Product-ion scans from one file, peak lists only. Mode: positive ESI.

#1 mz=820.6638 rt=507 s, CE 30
Ion m/z   height
-------------------
820.6635  1.00
767.3728  0.02
205.1608  0.01
184.0733  0.01
640.6010  0.01
658.6102  0.01
387.2900  0.01
312.0514  0.01
348.3170  0.01
120.8905  0.01

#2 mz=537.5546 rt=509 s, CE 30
Ion m/z   height
-------------------
59.0611   1.00
282.2790  0.80
281.2951  0.25
299.3050  0.12
478.4979  0.06
60.0644   0.06
71.0861   0.04
60.0815   0.03
207.9635  0.03

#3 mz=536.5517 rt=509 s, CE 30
Ion m/z   height
-------------------
59.0611   1.00

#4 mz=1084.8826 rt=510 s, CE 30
Ion m/z   height
-------------------
478.4984  1.00
607.3914  0.36
495.2659  0.32
268.2998  0.19
439.2034  0.15
383.1406  0.15
327.0780  0.12
551.3289  0.12
240.2686  0.12
83.0861   0.03
97.1017   0.03

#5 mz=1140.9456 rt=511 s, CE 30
Ion m/z   height
-------------------
478.4987  1.00
663.4547  0.50
495.2663  0.44
439.2037  0.25
383.1409  0.22
607.3916  0.17
240.2686  0.17
551.3292  0.16
268.3000  0.15
327.0782  0.15
83.0862   0.04
97.1017   0.03

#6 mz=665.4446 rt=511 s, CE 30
Ion m/z   height
-------------------
59.0612   1.00

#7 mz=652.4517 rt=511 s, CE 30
Ion m/z   height
-------------------
607.3915  1.00
495.2661  0.84
439.2035  0.36
551.3290  0.33
383.1408  0.33
327.0780  0.30
652.4487  0.17
57.0706   0.11

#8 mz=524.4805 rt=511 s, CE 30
Ion m/z   height
-------------------
524.4804  1.00
479.5015  0.04
131.1169  0.01
207.9576  0.01
131.1228  0.01

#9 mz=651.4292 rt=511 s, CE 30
Ion m/z   height
-------------------
651.4286  1.00
608.3953  0.29
495.2664  0.24
439.2029  0.22
607.3904  0.21
383.1396  0.20
496.2694  0.19
327.0771  0.17
551.3270  0.13
265.2713  0.11
552.3348  0.09
264.2690  0.08
440.2083  0.08
57.0705   0.07
384.1430  0.07
632.6219  0.06
58.9009   0.05
266.2752  0.05

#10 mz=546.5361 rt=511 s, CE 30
Ion m/z   height
-------------------
59.0610   1.00
502.4982  0.96
264.2679  0.60
493.2264  0.59
476.5807  0.40
351.7796  0.39
439.8344  0.36
81.0705   0.35
96.8739   0.35
154.8819  0.35
177.1628  0.34
295.9754  0.34
246.8127  0.31
63.0733   0.31
64.0141   0.30
67.0547   0.29

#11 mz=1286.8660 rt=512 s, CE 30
Ion m/z   height
-------------------
495.2662  1.00
607.3916  0.81
663.4544  0.79
439.2036  0.54
551.3292  0.54
383.1408  0.39
327.0783  0.22

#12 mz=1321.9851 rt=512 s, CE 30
Ion m/z   height
-------------------
1321.9841 1.00
247.9325  0.13
146.8843  0.05
245.9364  0.05
250.9127  0.04
1189.9626 0.03
321.9294  0.02
246.9215  0.02
977.9574  0.02
266.9268  0.01
248.9171  0.01
1092.5725 0.01
491.0446  0.01
1077.9651 0.01
219.9836  0.01
1131.1587 0.01
365.2684  0.01
268.9232  0.01

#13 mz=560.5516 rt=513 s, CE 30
Ion m/z   height
-------------------
59.0611   1.00

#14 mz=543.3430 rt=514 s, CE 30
Ion m/z   height
-------------------
59.0611   1.00

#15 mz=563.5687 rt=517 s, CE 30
Ion m/z   height
-------------------
59.0609   1.00
60.0643   0.05
504.5139  0.05
60.0813   0.04

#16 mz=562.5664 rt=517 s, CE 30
Ion m/z   height
-------------------
59.0610   1.00
303.4950  0.03

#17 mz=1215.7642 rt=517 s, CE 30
Ion m/z   height
-------------------
1215.7640 1.00
219.1736  0.18
135.0820  0.04
203.1424  0.02
937.5759  0.02
921.5825  0.02
303.9318  0.01
135.0886  0.01
85.0288   0.01

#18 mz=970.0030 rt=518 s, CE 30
Ion m/z   height
-------------------
466.4981  1.00
504.5138  0.54
266.2841  0.23
256.2634  0.09
95.0860   0.06
81.0705   0.04
69.0705   0.04
97.1016   0.04
109.1015  0.04
83.0861   0.04

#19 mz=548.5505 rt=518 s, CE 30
Ion m/z   height
-------------------
504.5143  1.00
266.2833  0.58
140.8147  0.29
314.9771  0.24
162.1657  0.23
191.9914  0.22
367.9908  0.22
457.0768  0.22
444.4221  0.22
226.2868  0.22
59.0887   0.21
329.9402  0.21
519.6174  0.21
516.8757  0.20
56.0373   0.20
228.0933  0.20
304.9109  0.20
326.0757  0.19

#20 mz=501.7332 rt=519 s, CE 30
Ion m/z   height
-------------------
264.2678  1.00
450.4281  0.76
305.1739  0.71
89.0254   0.59
131.1722  0.57

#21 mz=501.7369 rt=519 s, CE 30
Ion m/z   height
-------------------
144.9168  1.00
468.4567  1.00
51.9296   0.99
147.8653  0.98
333.6700  0.86
144.1725  0.82
353.7045  0.81
425.1404  0.81
60.8875   0.81
68.9909   0.80
464.2763  0.80
82.9377   0.79
420.3639  0.78
327.0414  0.78

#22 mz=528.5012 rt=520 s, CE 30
Ion m/z   height
-------------------
528.5018  1.00
264.2682  0.01
81.0703   0.01
268.2995  0.01
132.1222  0.01
95.0860   0.01
67.0547   0.01
266.2834  0.01
109.1014  0.01
132.1278  0.01
69.0704   0.01

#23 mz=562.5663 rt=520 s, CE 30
Ion m/z   height
-------------------
59.0610   1.00

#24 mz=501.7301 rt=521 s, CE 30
Ion m/z   height
-------------------
264.2671  1.00
81.0702   0.81
289.6832  0.69
202.7931  0.62
57.9228   0.62
317.7218  0.61
66.9424   0.59
209.0881  0.56
57.9944   0.55

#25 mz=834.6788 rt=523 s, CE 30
Ion m/z   height
-------------------
834.6785  1.00
389.3053  0.01
184.0735  0.01
672.6254  0.01

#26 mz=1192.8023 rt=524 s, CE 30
Ion m/z   height
-------------------
259.1689  1.00
203.1065  0.18
188.0830  0.04

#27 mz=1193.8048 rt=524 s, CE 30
Ion m/z   height
-------------------
259.1689  1.00
260.1721  0.19
203.1064  0.18
188.0830  0.04

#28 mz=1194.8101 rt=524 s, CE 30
Ion m/z   height
-------------------
259.1689  1.00
260.1723  0.46
219.1741  0.27
203.1065  0.20
563.2269  0.16
1194.8162 0.16
163.1116  0.14
731.4147  0.12
675.3524  0.11
619.2894  0.10
841.4152  0.09
107.0494  0.08
785.3524  0.07
897.4772  0.07
204.1099  0.06
261.1746  0.06
188.0830  0.05
787.4783  0.04

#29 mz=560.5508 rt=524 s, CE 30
Ion m/z   height
-------------------
59.0610   1.00

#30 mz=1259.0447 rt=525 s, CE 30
Ion m/z   height
-------------------
596.5982  1.00
312.3262  0.24
311.2944  0.20
283.2634  0.05
340.3578  0.05
88.0764   0.03

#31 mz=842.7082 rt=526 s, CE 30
Ion m/z   height
-------------------
184.0733  1.00
264.2684  0.44
86.0970   0.18
662.6434  0.10
644.6343  0.09
824.6968  0.09
125.0000  0.09
252.2686  0.06
60.0815   0.03
282.2796  0.03

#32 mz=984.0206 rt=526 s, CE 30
Ion m/z   height
-------------------
492.5137  1.00
254.2841  0.21
268.2998  0.10
83.0861   0.05
69.0705   0.04
71.0862   0.04
97.1016   0.04

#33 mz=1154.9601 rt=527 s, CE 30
Ion m/z   height
-------------------
492.5139  1.00
663.4539  0.49
495.2657  0.45
439.2032  0.22
254.2841  0.22
383.1405  0.21
551.3287  0.19
607.3911  0.16
327.0779  0.13
268.2998  0.09
83.0861   0.03

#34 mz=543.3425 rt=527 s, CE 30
Ion m/z   height
-------------------
59.0611   1.00

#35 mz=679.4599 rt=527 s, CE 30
Ion m/z   height
-------------------
59.0610   1.00

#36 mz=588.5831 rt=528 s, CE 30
Ion m/z   height
-------------------
59.0611   1.00

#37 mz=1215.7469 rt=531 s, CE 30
Ion m/z   height
-------------------
1215.7477 1.00
135.0804  0.05
303.9281  0.01
135.0868  0.01

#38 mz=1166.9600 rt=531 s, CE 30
Ion m/z   height
-------------------
504.5138  1.00
495.2658  0.47
663.4537  0.46
266.2841  0.35
439.2032  0.26
551.3286  0.21
383.1404  0.20
607.3908  0.16
327.0779  0.13
95.0860   0.05
83.0861   0.04
97.1016   0.03
256.2634  0.03
109.1015  0.03
81.0704   0.03

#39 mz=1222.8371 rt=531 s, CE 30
Ion m/z   height
-------------------
1222.8441 1.00
135.8688  0.04
219.1744  0.02
305.7016  0.01
163.1120  0.01
563.2280  0.01
731.4162  0.01
675.3534  0.01
247.9327  0.01
897.4796  0.01
841.4168  0.01
305.7239  0.01
785.3553  0.01

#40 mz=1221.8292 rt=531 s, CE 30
Ion m/z   height
-------------------
1221.8322 1.00
563.2300  0.05
247.9330  0.03
219.1750  0.03
841.4211  0.03
675.3535  0.03
619.2947  0.02
163.1119  0.02
731.4177  0.02
226.9117  0.02
465.2979  0.02
658.6052  0.02
487.9575  0.02
107.0498  0.02
247.8847  0.02
203.1935  0.02
509.6598  0.01
215.1154  0.01

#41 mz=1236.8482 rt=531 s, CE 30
Ion m/z   height
-------------------
1236.8583 1.00
603.4267  0.02
351.8568  0.02
444.2849  0.02
152.9471  0.02
212.7567  0.02

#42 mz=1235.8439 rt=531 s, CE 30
Ion m/z   height
-------------------
1235.8452 1.00
207.9641  0.07
207.9542  0.06
736.2200  0.05
326.8549  0.04
418.1173  0.04
225.9378  0.04
736.0072  0.04
456.3383  0.04
284.1323  0.04
337.3234  0.04

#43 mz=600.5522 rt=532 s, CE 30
Ion m/z   height
-------------------
600.5519  1.00
66.7269   0.04
303.4844  0.01
150.1344  0.01

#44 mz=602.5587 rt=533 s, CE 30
Ion m/z   height
-------------------
602.5591  1.00
66.9499   0.04
549.2916  0.02
567.3001  0.01
57.0706   0.01
313.2743  0.01
584.2433  0.01
321.9187  0.01
276.7446  0.01
138.8542  0.01
57.0293   0.01
241.2347  0.01

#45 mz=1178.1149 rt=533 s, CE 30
Ion m/z   height
-------------------
600.5521  1.00
599.5460  0.06
601.5554  0.05

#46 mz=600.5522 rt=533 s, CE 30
Ion m/z   height
-------------------
600.5519  1.00
313.2738  0.02
150.1344  0.01
207.9576  0.01
322.3298  0.01
150.1415  0.01
71.0863   0.01

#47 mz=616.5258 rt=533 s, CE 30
Ion m/z   height
-------------------
616.5264  1.00
207.9587  0.08
305.9219  0.04
601.2419  0.04
445.2990  0.04
454.7811  0.04
290.2443  0.04
176.9007  0.04
159.8490  0.04
105.8550  0.04
465.0389  0.04
282.2972  0.04
146.0981  0.03
249.7907  0.03

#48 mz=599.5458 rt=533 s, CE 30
Ion m/z   height
-------------------
599.5455  1.00
313.2734  0.01
149.8826  0.01
57.0705   0.01
321.3232  0.01
71.0859   0.01

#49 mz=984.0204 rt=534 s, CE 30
Ion m/z   height
-------------------
480.5136  1.00
504.5136  0.54
266.2840  0.22
256.2632  0.09
69.0705   0.03
95.0859   0.03
83.0861   0.03

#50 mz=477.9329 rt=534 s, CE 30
Ion m/z   height
-------------------
242.1355  1.00
53.9952   0.91
79.0899   0.91
231.9049  0.88
113.9785  0.84
64.9259   0.80
62.0341   0.78

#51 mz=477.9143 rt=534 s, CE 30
Ion m/z   height
-------------------
206.1751  1.00
78.8997   0.82
417.3414  0.76
417.7567  0.76
412.3341  0.74
188.8704  0.73
51.0005   0.68
280.9124  0.68

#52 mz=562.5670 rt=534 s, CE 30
Ion m/z   height
-------------------
59.0610   1.00

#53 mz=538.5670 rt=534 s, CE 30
Ion m/z   height
-------------------
59.0611   1.00

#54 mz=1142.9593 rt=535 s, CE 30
Ion m/z   height
-------------------
480.5139  1.00
663.4537  0.29
495.2657  0.25
439.2033  0.13
383.1405  0.11
551.3284  0.11
607.3911  0.09
327.0778  0.07
256.2633  0.06

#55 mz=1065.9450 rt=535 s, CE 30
Ion m/z   height
-------------------
586.4379  1.00
474.3127  0.86
418.2501  0.40
530.3755  0.34
362.1875  0.33
306.1248  0.17
480.5137  0.05
250.0626  0.03

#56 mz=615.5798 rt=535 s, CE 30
Ion m/z   height
-------------------
615.5798  1.00
59.0611   0.01
153.8911  0.01

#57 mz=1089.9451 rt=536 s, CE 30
Ion m/z   height
-------------------
586.4381  1.00
474.3129  0.88
418.2502  0.40
530.3757  0.35
362.1876  0.31
306.1250  0.17
250.0625  0.04

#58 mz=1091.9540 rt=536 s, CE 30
Ion m/z   height
-------------------
586.4384  1.00
474.3130  0.89
418.2504  0.40
530.3759  0.35
362.1877  0.30
306.1251  0.17
587.4419  0.05
475.3161  0.05
250.0628  0.04

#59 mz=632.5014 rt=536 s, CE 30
Ion m/z   height
-------------------
587.4417  1.00
475.3163  0.72
531.3792  0.31
419.2538  0.25
474.3130  0.23
363.1910  0.20
418.2506  0.16
362.1877  0.16
588.4455  0.13
306.1250  0.12
586.4385  0.08
57.0706   0.07
307.1283  0.07
530.3753  0.06
476.3192  0.06
532.3823  0.03
250.0626  0.03

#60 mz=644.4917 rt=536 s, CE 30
Ion m/z   height
-------------------
59.0611   1.00

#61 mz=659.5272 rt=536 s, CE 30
Ion m/z   height
-------------------
74.0971   1.00
586.4383  0.78
474.3130  0.60
418.2503  0.28
530.3761  0.26
362.1879  0.23
306.1250  0.13
57.0706   0.05
606.3541  0.04
73.0766   0.03

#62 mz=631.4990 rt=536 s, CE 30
Ion m/z   height
-------------------
586.4378  1.00
474.3127  0.95
418.2501  0.43
530.3752  0.39
362.1875  0.36
306.1248  0.20
587.4413  0.17
475.3158  0.10
57.0705   0.07
531.3785  0.05
250.0625  0.04
419.2544  0.04

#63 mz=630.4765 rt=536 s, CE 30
Ion m/z   height
-------------------
586.4382  1.00
474.3130  0.82
418.2503  0.37
530.3757  0.33
362.1877  0.29
306.1251  0.17
630.4755  0.12
57.0706   0.05

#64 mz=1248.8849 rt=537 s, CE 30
Ion m/z   height
-------------------
586.4383  1.00
474.3130  0.84
418.2504  0.39
530.3758  0.36
362.1877  0.29
306.1251  0.17
250.0625  0.04

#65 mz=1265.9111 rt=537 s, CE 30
Ion m/z   height
-------------------
586.4384  1.00
474.3131  0.68
530.3759  0.39
418.2504  0.30
362.1877  0.20
663.4539  0.12
495.2657  0.10
306.1251  0.08
551.3289  0.07
439.2033  0.05
383.1403  0.04
607.3898  0.03

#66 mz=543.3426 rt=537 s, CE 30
Ion m/z   height
-------------------
59.0610   1.00

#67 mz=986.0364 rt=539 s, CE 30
Ion m/z   height
-------------------
480.5135  1.00
506.5293  0.62
268.2996  0.19
256.2634  0.09

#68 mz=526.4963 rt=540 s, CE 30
Ion m/z   height
-------------------
526.4949  1.00
283.2629  0.02
327.1998  0.02
89.0600   0.02
270.2787  0.02
133.0861  0.01
360.3036  0.01
167.9666  0.01
149.8486  0.01
393.8686  0.01

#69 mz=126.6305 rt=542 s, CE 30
Ion m/z   height
-------------------
107.1800  1.00
65.8223   0.94
60.6960   0.83
107.3293  0.81
51.9555   0.78
66.1366   0.76

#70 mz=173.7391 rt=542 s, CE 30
Ion m/z   height
-------------------
132.0808  1.00
83.0671   0.29
68.9259   0.26
96.0101   0.25

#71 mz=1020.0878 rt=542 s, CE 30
Ion m/z   height
-------------------
513.5442  1.00
512.5388  0.92
344.2815  0.65
514.5435  0.61
217.2510  0.57
273.3042  0.56
213.0235  0.55
466.4842  0.55
109.9920  0.55
158.8852  0.53
201.1538  0.51

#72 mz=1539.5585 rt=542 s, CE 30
Ion m/z   height
-------------------
528.5118  1.00

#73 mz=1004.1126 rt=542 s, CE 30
Ion m/z   height
-------------------
797.6210  1.00
603.0309  0.92
178.9778  0.88
537.0029  0.85
445.1456  0.83
271.8541  0.82
384.0163  0.82
276.0084  0.82
494.7287  0.80
246.2141  0.76
97.0074   0.72

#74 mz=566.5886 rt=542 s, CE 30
Ion m/z   height
-------------------
59.0610   1.00
60.0643   0.13
507.5319  0.06
60.0814   0.04
60.0579   0.04
